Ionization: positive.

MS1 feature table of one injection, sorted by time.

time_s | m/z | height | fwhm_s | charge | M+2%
195 | 174.128 | 1.6e4 | 2 | 1 | -
195 | 472.024 | 1.1e4 | 2 | - | -
195 | 726.735 | 1.0e4 | 2 | 3 | -
196 | 215.049 | 2.3e4 | 3 | - | -
196 | 450.040 | 2.3e4 | 2 | 1 | 12
196 | 411.004 | 8.6e3 | 3 | - | -
196 | 259.203 | 2.3e4 | 2 | - | -
196 | 695.761 | 8.3e3 | 2 | - | -
196 | 849.436 | 1.5e4 | 3 | - | -
196 | 425.223 | 7.9e4 | 2 | - | -
196 | 417.240 | 7.1e4 | 2 | 2 | -
196 | 406.251 | 6.0e4 | 2 | 2 | -
196 | 428.233 | 4.9e4 | 2 | 2 | -
196 | 529.274 | 1.7e4 | 2 | 3 | -
196 | 436.215 | 1.6e4 | 2 | 2 | -
196 | 828.806 | 8.5e3 | 2 | - | -
197 | 433.745 | 9.7e3 | 2 | - | -
197 | 631.089 | 1.5e4 | 2 | 2 | -
197 | 631.339 | 2.5e4 | 2 | - | -
197 | 504.339 | 1.9e4 | 1 | 1 | -
197 | 641.808 | 1.1e4 | 2 | 1 | -
197 | 631.844 | 9.3e3 | 2 | - | -
197 | 841.111 | 8.9e3 | 2 | 3 | -
198 | 677.326 | 2.0e4 | 2 | 2 | -
198 | 203.064 | 1.1e4 | 4 | - | -
198 | 299.110 | 3.0e4 | 2 | 1 | -
198 | 406.653 | 2.6e4 | 2 | 2 | -
199 | 447.238 | 7.2e4 | 2 | - | -
199 | 439.253 | 6.1e4 | 2 | 2 | -
199 | 428.263 | 5.3e4 | 2 | 2 | -
199 | 450.246 | 5.2e4 | 2 | 2 | -
199 | 458.229 | 1.6e4 | 2 | 2 | -
199 | 445.506 | 1.5e4 | 2 | - | -
199 | 893.469 | 1.4e4 | 2 | 1 | -
199 | 455.752 | 1.3e4 | 2 | 2 | -
199 | 478.754 | 1.1e4 | 2 | 2 | -
199 | 437.277 | 7.1e4 | 3 | 2 | -
200 | 705.142 | 8.1e4 | 3 | - | -
200 | 705.315 | 6.2e4 | 4 | - | -
200 | 846.170 | 5.1e4 | 4 | - | -
200 | 705.479 | 3.3e4 | 3 | - | -
200 | 939.850 | 3.1e4 | 4 | - | -
200 | 651.056 | 3.1e4 | 3 | - | -
200 | 939.740 | 2.4e4 | 4 | 3 | -
200 | 651.211 | 2.2e4 | 3 | - | -
200 | 940.183 | 1.9e4 | 4 | - | -
200 | 185.115 | 1.4e4 | 3 | - | -
200 | 591.646 | 1.2e4 | 2 | 3 | -
200 | 849.867 | 9.0e3 | 3 | - | -
200 | 769.154 | 9.0e4 | 3 | - | -
200 | 769.335 | 7.1e4 | 4 | - | -
200 | 845.969 | 6.0e4 | 3 | - | -
200 | 846.271 | 3.9e4 | 3 | - | -
200 | 939.961 | 2.9e4 | 4 | - | -
200 | 846.371 | 2.7e4 | 4 | - | -
200 | 769.705 | 1.5e4 | 3 | - | -
200 | 940.293 | 1.3e4 | 5 | - | -
200 | 468.975 | 1.2e4 | 2 | - | -
200 | 917.958 | 1.2e4 | 3 | 1 | -
200 | 772.700 | 1.0e4 | 4 | - | -
200 | 468.724 | 9.2e3 | 1 | - | -
200 | 611.976 | 5.9e4 | 2 | 3 | -
200 | 846.474 | 1.5e4 | 4 | - | -
200 | 651.363 | 9.9e3 | 4 | - | -
200 | 624.622 | 9.4e3 | 2 | 3 | -
201 | 858.414 | 2.9e4 | 3 | - | -
201 | 858.610 | 2.6e4 | 2 | - | -
201 | 715.339 | 2.1e4 | 3 | 3 | -
201 | 240.150 | 2.1e4 | 2 | 1 | -
201 | 858.811 | 1.8e4 | 3 | - | -
201 | 705.642 | 1.3e4 | 3 | - | -
201 | 858.009 | 1.1e4 | 2 | - | -
201 | 859.011 | 1.1e4 | 1 | - | -
201 | 553.313 | 1.0e4 | 3 | 1 | -
201 | 715.177 | 9.0e3 | 3 | 1 | -
201 | 866.195 | 8.6e3 | 2 | - | -
201 | 858.405 | 2.5e4 | 3 | 1 | -
201 | 715.514 | 2.4e4 | 2 | 3 | -
201 | 858.213 | 2.4e4 | 2 | - | -
201 | 548.363 | 1.8e4 | 2 | 1 | -
201 | 500.769 | 1.1e4 | 2 | - | -
201 | 895.424 | 1.1e4 | 2 | - | -
201 | 846.574 | 1.0e4 | 4 | - | -
201 | 895.821 | 9.5e3 | 2 | - | -
201 | 469.249 | 7.1e4 | 2 | - | -
201 | 472.258 | 5.7e4 | 2 | 2 | -
201 | 461.264 | 5.4e4 | 2 | 2 | -
201 | 450.274 | 5.2e4 | 2 | 2 | -
201 | 467.523 | 2.3e4 | 2 | - | -
201 | 477.766 | 1.7e4 | 2 | 2 | -
201 | 480.243 | 1.6e4 | 2 | - | -
201 | 937.492 | 1.2e4 | 2 | 1 | -
201 | 832.795 | 1.2e4 | 2 | - | -
201 | 895.626 | 1.0e4 | 2 | - | -
201 | 746.356 | 9.5e3 | 2 | 3 | -
201 | 746.522 | 9.2e3 | 2 | 3 | -
201 | 832.997 | 9.7e3 | 2 | - | -
202 | 255.942 | 1.2e4 | 3 | - | -
202 | 474.866 | 1.1e4 | 2 | 3 | -
202 | 692.815 | 1.0e4 | 2 | 2 | -
203 | 965.545 | 1.3e5 | 2 | 1 | 8
203 | 491.264 | 6.9e4 | 2 | - | -
203 | 494.272 | 6.8e4 | 2 | 2 | -
203 | 472.287 | 4.9e4 | 2 | 2 | -
203 | 483.279 | 4.7e4 | 2 | 2 | -
203 | 489.538 | 3.1e4 | 2 | - | -
203 | 502.254 | 1.8e4 | 2 | - | -
203 | 499.780 | 1.7e4 | 2 | 2 | -
203 | 981.518 | 1.2e4 | 2 | - | -
203 | 492.018 | 1.0e4 | 2 | - | -
203 | 830.455 | 4.7e4 | 2 | - | -
203 | 830.760 | 2.0e4 | 3 | - | -
203 | 522.778 | 1.4e4 | 2 | 1 | -
203 | 655.958 | 1.1e4 | 2 | - | -
203 | 819.943 | 1.1e4 | 2 | - | -
203 | 656.156 | 1.1e4 | 3 | - | -
203 | 633.066 | 1.1e4 | 2 | - | -
203 | 633.315 | 8.7e3 | 2 | - | -
204 | 754.965 | 3.8e4 | 2 | - | -
204 | 830.560 | 3.7e4 | 4 | - | -
204 | 922.613 | 3.3e4 | 2 | - | -
204 | 755.145 | 3.1e4 | 3 | - | -
204 | 922.389 | 2.7e4 | 2 | 3 | -
204 | 922.839 | 2.2e4 | 3 | - | -
204 | 692.220 | 1.7e4 | 3 | - | -
204 | 922.945 | 1.2e4 | 4 | - | -
204 | 819.687 | 1.1e4 | 2 | 2 | -
204 | 830.359 | 4.5e4 | 4 | - | -
204 | 597.343 | 1.2e4 | 1 | - | -
204 | 592.389 | 1.8e4 | 2 | 1 | -
205 | 601.048 | 1.2e4 | 2 | - | -
205 | 718.582 | 8.6e3 | 2 | - | -
205 | 513.274 | 6.2e4 | 2 | - | -
205 | 494.299 | 5.3e4 | 2 | 2 | -
205 | 505.292 | 4.2e4 | 2 | 2 | -
205 | 511.560 | 3.6e4 | 2 | - | -
205 | 521.791 | 2.1e4 | 2 | 2 | -
205 | 524.268 | 2.1e4 | 2 | 2 | -
205 | 544.792 | 1.6e4 | 2 | 2 | -
205 | 514.036 | 1.4e4 | 2 | - | -
205 | 342.522 | 1.0e4 | 2 | 3 | -
205 | 600.797 | 9.0e3 | 2 | 2 | -
205 | 516.284 | 7.6e4 | 2 | 2 | -
205 | 349.847 | 9.7e3 | 2 | 3 | -
205 | 388.195 | 8.6e3 | 2 | 2 | -
206 | 203.063 | 1.5e4 | 3 | - | -
206 | 805.390 | 1.5e4 | 2 | - | -
206 | 805.582 | 1.2e4 | 2 | - | -
206 | 805.186 | 1.2e4 | 2 | - | -
206 | 657.585 | 1.2e4 | 2 | 2 | -
206 | 657.830 | 1.9e4 | 2 | 2 | -
207 | 538.297 | 9.6e4 | 2 | 2 | -
207 | 525.329 | 9.4e4 | 2 | 1 | -
207 | 535.289 | 6.0e4 | 2 | - | -
207 | 516.316 | 5.5e4 | 1 | 2 | -
207 | 533.578 | 4.7e4 | 2 | - | -
207 | 527.305 | 3.7e4 | 2 | 2 | -
207 | 525.835 | 2.6e4 | 3 | - | -
207 | 543.806 | 2.5e4 | 2 | 2 | -
207 | 546.281 | 2.1e4 | 2 | 2 | -
207 | 536.053 | 1.6e4 | 2 | 2 | -
207 | 566.803 | 1.6e4 | 2 | 2 | -
207 | 534.075 | 1.4e4 | 2 | - | -
207 | 364.521 | 1.3e4 | 2 | 3 | -
207 | 357.193 | 1.3e4 | 3 | 3 | -
207 | 636.412 | 1.5e4 | 3 | 1 | -
207 | 638.014 | 1.4e4 | 2 | 3 | -
207 | 641.364 | 8.8e3 | 3 | - | -
207 | 636.419 | 1.3e4 | 3 | 1 | -
208 | 178.034 | 1.4e4 | 2 | - | -
208 | 568.294 | 2.2e4 | 2 | - | -
208 | 573.281 | 1.4e4 | 2 | 2 | -
208 | 395.171 | 1.0e4 | 2 | 3 | -
208 | 377.547 | 9.8e3 | 2 | 3 | -
208 | 372.210 | 9.6e3 | 2 | 3 | -
208 | 592.257 | 9.0e3 | 1 | 2 | -
209 | 560.312 | 9.8e4 | 2 | 2 | -
209 | 538.324 | 5.6e4 | 2 | 2 | -
209 | 557.303 | 5.3e4 | 2 | - | -
209 | 555.594 | 5.0e4 | 2 | 2 | -
209 | 549.319 | 3.2e4 | 2 | 2 | -
209 | 565.818 | 2.9e4 | 2 | 2 | -
209 | 379.199 | 2.0e4 | 2 | 3 | -
209 | 371.870 | 1.8e4 | 3 | - | -
209 | 558.071 | 1.8e4 | 2 | 2 | -
209 | 588.817 | 1.6e4 | 2 | 2 | -
209 | 304.246 | 9.8e3 | 2 | - | -
209 | 272.933 | 8.6e3 | 7 | - | -
209 | 196.170 | 9.2e4 | 215 | - | -
210 | 680.439 | 1.1e4 | 3 | - | -
210 | 590.311 | 1.6e4 | 3 | - | -
210 | 582.321 | 9.3e4 | 1 | 2 | -
210 | 577.613 | 5.3e4 | 2 | 2 | -
210 | 579.312 | 4.5e4 | 2 | - | -
210 | 571.331 | 3.2e4 | 2 | 2 | -
210 | 587.832 | 2.9e4 | 2 | 2 | -
210 | 392.223 | 2.2e4 | 2 | - | -
210 | 386.546 | 2.2e4 | 2 | - | -
210 | 386.892 | 2.2e4 | 2 | 3 | -
210 | 580.090 | 1.6e4 | 2 | - | -
210 | 610.830 | 1.5e4 | 1 | 2 | -
210 | 392.565 | 1.4e4 | 1 | - | -
210 | 331.208 | 1.1e4 | 4 | 1 | -
210 | 379.573 | 9.8e3 | 2 | - | -
211 | 393.871 | 2.8e4 | 3 | - | -
211 | 279.093 | 6.4e4 | 1 | - | -
211 | 298.042 | 5.3e4 | 2 | - | -
211 | 241.979 | 3.1e4 | 2 | - | -
211 | 479.264 | 2.3e4 | 2 | - | -
211 | 316.054 | 2.2e4 | 2 | - | -
211 | 198.940 | 1.9e4 | 1 | - | -
211 | 318.878 | 1.4e4 | 3 | - | -
211 | 188.917 | 1.2e4 | 1 | - | -
211 | 231.907 | 1.1e4 | 41 | - | -
211 | 273.954 | 9.5e3 | 19 | - | -
211 | 255.945 | 1.5e4 | 20 | - | -
211 | 81.521 | 1.5e4 | 84 | - | -
211 | 184.003 | 1.5e4 | 120 | - | -
212 | 582.348 | 5.1e4 | 2 | 1 | -
212 | 407.244 | 3.9e4 | 2 | 3 | -
212 | 593.344 | 2.5e4 | 2 | 2 | -
212 | 405.603 | 1.7e4 | 2 | 3 | -
212 | 396.235 | 9.8e3 | 2 | - | -
212 | 604.337 | 9.3e4 | 1 | 2 | -
212 | 599.629 | 5.0e4 | 2 | 2 | -
212 | 401.574 | 5.0e4 | 2 | 3 | -
212 | 408.550 | 4.4e4 | 3 | - | -
212 | 406.897 | 4.1e4 | 2 | - | -
212 | 609.844 | 3.0e4 | 2 | 2 | -
212 | 401.221 | 2.6e4 | 2 | - | -
212 | 394.584 | 1.5e4 | 2 | - | -
212 | 602.107 | 1.4e4 | 1 | 2 | -
212 | 724.461 | 8.8e3 | 2 | - | -
212 | 142.977 | 3.5e4 | 95 | - | -
212 | 399.927 | 3.5e4 | 2 | - | -
213 | 171.151 | 7.0e4 | 2 | 1 | -
213 | 218.212 | 5.6e4 | 2 | 1 | -
213 | 612.881 | 1.2e5 | 2 | 2 | -
213 | 626.350 | 9.6e4 | 1 | 2 | -
213 | 414.600 | 8.2e4 | 2 | 3 | -
213 | 416.249 | 7.6e4 | 2 | 3 | -
213 | 421.922 | 7.4e4 | 2 | 3 | -
213 | 421.573 | 5.2e4 | 2 | - | -
213 | 420.275 | 5.0e4 | 2 | 3 | -
213 | 621.647 | 4.5e4 | 2 | 2 | -
213 | 408.924 | 4.4e4 | 2 | 3 | -
213 | 423.225 | 4.4e4 | 2 | - | -
213 | 415.895 | 2.6e4 | 2 | - | -
213 | 623.342 | 2.6e4 | 2 | - | -
213 | 615.358 | 2.1e4 | 2 | 2 | -
213 | 417.902 | 2.0e4 | 2 | - | -
213 | 410.573 | 2.0e4 | 2 | 3 | -
213 | 634.336 | 1.6e4 | 2 | - | -
213 | 624.126 | 1.4e4 | 2 | 2 | -
213 | 679.178 | 1.3e4 | 2 | - | -
213 | 686.365 | 1.3e4 | 3 | - | -
213 | 686.160 | 1.2e4 | 2 | - | -
213 | 857.447 | 9.7e3 | 2 | 2 | -
214 | 678.571 | 4.5e4 | 3 | - | -
214 | 678.774 | 4.2e4 | 2 | - | -
214 | 847.962 | 3.6e4 | 2 | 2 | -
214 | 848.213 | 3.4e4 | 2 | - | -
214 | 631.859 | 3.0e4 | 2 | 2 | -
214 | 678.974 | 2.8e4 | 2 | - | -
214 | 847.711 | 1.9e4 | 2 | 1 | -
214 | 686.359 | 1.2e4 | 1 | - | -
214 | 420.948 | 9.5e3 | 2 | - | -
214 | 857.699 | 8.4e3 | 2 | - | -
214 | 423.595 | 5.7e4 | 2 | 3 | -
214 | 645.349 | 1.7e4 | 3 | - | -
215 | 429.275 | 1.4e5 | 2 | 3 | -
215 | 436.598 | 1.3e5 | 2 | 3 | -
215 | 434.949 | 1.2e5 | 2 | 3 | -
215 | 634.892 | 1.1e5 | 2 | 2 | -
215 | 430.922 | 9.5e4 | 2 | 3 | -
215 | 648.363 | 9.3e4 | 2 | 2 | -
215 | 436.248 | 6.9e4 | 2 | - | -
215 | 438.250 | 5.6e4 | 1 | 3 | -
215 | 437.899 | 5.1e4 | 2 | - | -
215 | 643.665 | 4.0e4 | 2 | 2 | -
215 | 430.573 | 2.7e4 | 2 | - | -
215 | 653.871 | 2.6e4 | 2 | 2 | -
215 | 432.579 | 2.1e4 | 2 | - | -
215 | 425.249 | 2.0e4 | 2 | 3 | -
215 | 637.368 | 2.0e4 | 2 | 2 | -
215 | 656.349 | 1.6e4 | 2 | - | -
215 | 439.905 | 1.3e4 | 1 | 3 | -
215 | 417.922 | 1.2e4 | 1 | - | -
215 | 646.141 | 1.2e4 | 1 | 2 | -
215 | 458.911 | 1.0e4 | 2 | 3 | -
215 | 457.264 | 1.1e4 | 2 | - | -
215 | 112.978 | 1.3e4 | 120 | - | -
216 | 676.877 | 9.2e3 | 2 | - | -
216 | 445.599 | 1.1e5 | 2 | 3 | -
216 | 656.904 | 9.6e4 | 2 | 2 | -
216 | 670.377 | 9.1e4 | 2 | 2 | -
216 | 452.927 | 7.3e4 | 1 | - | -
216 | 450.925 | 7.1e4 | 2 | - | -
216 | 452.578 | 4.8e4 | 2 | - | -
216 | 438.610 | 4.6e4 | 2 | - | -
216 | 665.681 | 3.8e4 | 2 | 2 | -
216 | 675.885 | 2.9e4 | 2 | 2 | -
216 | 445.243 | 2.5e4 | 2 | - | -
216 | 471.939 | 1.9e4 | 3 | 3 | -
216 | 659.382 | 1.8e4 | 2 | 2 | -
216 | 454.583 | 1.7e4 | 1 | - | -
216 | 667.365 | 1.6e4 | 2 | - | -
216 | 678.360 | 1.5e4 | 2 | - | -
216 | 473.585 | 1.5e4 | 2 | 3 | -
216 | 440.256 | 1.3e4 | 2 | 3 | -
216 | 668.159 | 1.1e4 | 2 | 2 | -
216 | 456.602 | 8.7e3 | 1 | - | -
216 | 733.067 | 1.2e4 | 2 | 3 | -
216 | 272.933 | 8.6e3 | 4 | - | -
217 | 233.077 | 1.3e5 | 2 | 1 | -
217 | 149.061 | 1.5e4 | 2 | - | -
217 | 123.040 | 1.4e4 | 121 | - | -
217 | 118.065 | 1.1e4 | 72 | - | -
217 | 460.276 | 1.2e5 | 2 | 3 | -
217 | 692.390 | 9.4e4 | 2 | 2 | -
217 | 465.599 | 8.0e4 | 2 | - | -
217 | 678.917 | 7.8e4 | 2 | 2 | -
217 | 453.284 | 5.0e4 | 2 | 3 | -
217 | 687.700 | 3.2e4 | 2 | 2 | -
217 | 697.895 | 2.9e4 | 2 | 2 | -
217 | 459.922 | 2.3e4 | 2 | - | -
217 | 454.599 | 2.0e4 | 2 | 3 | -
217 | 700.372 | 1.5e4 | 2 | - | -
217 | 447.604 | 1.4e4 | 2 | 3 | -
217 | 681.392 | 1.3e4 | 1 | - | -
217 | 689.377 | 1.3e4 | 2 | - | -
217 | 464.522 | 1.2e4 | 1 | - | -
217 | 488.594 | 1.2e4 | 1 | - | -
217 | 466.171 | 1.0e4 | 2 | - | -
217 | 681.903 | 9.7e3 | 3 | 2 | -
217 | 690.178 | 8.9e3 | 1 | - | -
217 | 492.272 | 8.5e3 | 2 | 3 | -
218 | 467.252 | 4.7e4 | 2 | - | -
218 | 486.610 | 2.3e4 | 3 | 3 | -
218 | 472.926 | 1.1e4 | 2 | - | -
218 | 199.128 | 8.7e3 | 2 | - | -
218 | 198.185 | 3.7e4 | 216 | - | -
218 | 481.925 | 4.5e4 | 3 | - | -
218 | 437.290 | 9.6e3 | 3 | - | -
219 | 474.948 | 1.2e5 | 2 | 3 | -
219 | 714.399 | 1.1e5 | 1 | 2 | -
219 | 480.277 | 8.7e4 | 2 | - | -
219 | 700.931 | 6.2e4 | 2 | 2 | -
219 | 501.286 | 3.2e4 | 2 | 3 | -
219 | 719.910 | 2.9e4 | 2 | 2 | -
219 | 709.719 | 2.8e4 | 2 | 2 | -
219 | 461.946 | 2.7e4 | 2 | - | -
219 | 468.293 | 2.4e4 | 1 | - | -
219 | 469.273 | 2.1e4 | 1 | 3 | -
219 | 479.199 | 1.9e4 | 2 | - | -
219 | 502.935 | 1.9e4 | 2 | 3 | -
219 | 480.849 | 1.6e4 | 2 | - | -
219 | 722.382 | 1.6e4 | 3 | - | -
219 | 485.955 | 1.4e4 | 1 | 3 | -
219 | 487.598 | 1.2e4 | 2 | - | -
219 | 703.410 | 1.0e4 | 2 | 1 | -
219 | 508.599 | 9.6e3 | 2 | 3 | -
219 | 506.949 | 9.4e3 | 2 | - | -
219 | 712.195 | 9.0e3 | 2 | 2 | -
219 | 475.954 | 8.2e3 | 2 | - | -
219 | 483.929 | 2.5e4 | 2 | - | -
219 | 156.041 | 1.1e4 | 121 | - | -
219 | 521.620 | 1.0e4 | 2 | 3 | -
219 | 523.276 | 9.7e3 | 2 | - | -
220 | 496.951 | 1.4e5 | 1 | - | -
220 | 489.624 | 1.2e5 | 2 | 3 | -
220 | 736.414 | 1.2e5 | 2 | 2 | -
220 | 494.953 | 8.3e4 | 2 | - | -
220 | 722.945 | 5.0e4 | 2 | 2 | -
220 | 496.603 | 4.9e4 | 2 | - | -
220 | 515.962 | 3.8e4 | 2 | 3 | -
220 | 476.623 | 3.2e4 | 2 | - | -
220 | 741.921 | 2.6e4 | 2 | 2 | -
220 | 731.735 | 2.6e4 | 2 | 2 | -
220 | 489.273 | 2.4e4 | 2 | - | -
220 | 493.876 | 2.3e4 | 1 | 3 | -
220 | 517.611 | 2.2e4 | 2 | 3 | -
220 | 500.627 | 1.8e4 | 2 | 3 | -
220 | 744.398 | 1.7e4 | 2 | - | -
220 | 502.281 | 1.5e4 | 2 | - | -
220 | 477.294 | 8.8e3 | 2 | - | -
220 | 725.420 | 9.0e3 | 3 | - | -
220 | 459.301 | 1.2e4 | 3 | - | -
221 | 510.983 | 3.1e4 | 3 | - | -
221 | 763.932 | 2.6e4 | 2 | 2 | -
221 | 503.942 | 2.0e4 | 3 | - | -
221 | 515.299 | 1.9e4 | 2 | 3 | -
221 | 766.412 | 1.7e4 | 3 | - | -
221 | 498.960 | 1.5e4 | 1 | - | -
221 | 491.965 | 1.1e4 | 2 | - | -
221 | 518.603 | 1.1e4 | 1 | - | -
221 | 884.679 | 9.5e3 | 3 | - | -
221 | 884.475 | 8.5e3 | 2 | - | -
221 | 758.428 | 1.2e5 | 2 | 2 | -
221 | 504.303 | 1.1e5 | 2 | 3 | -
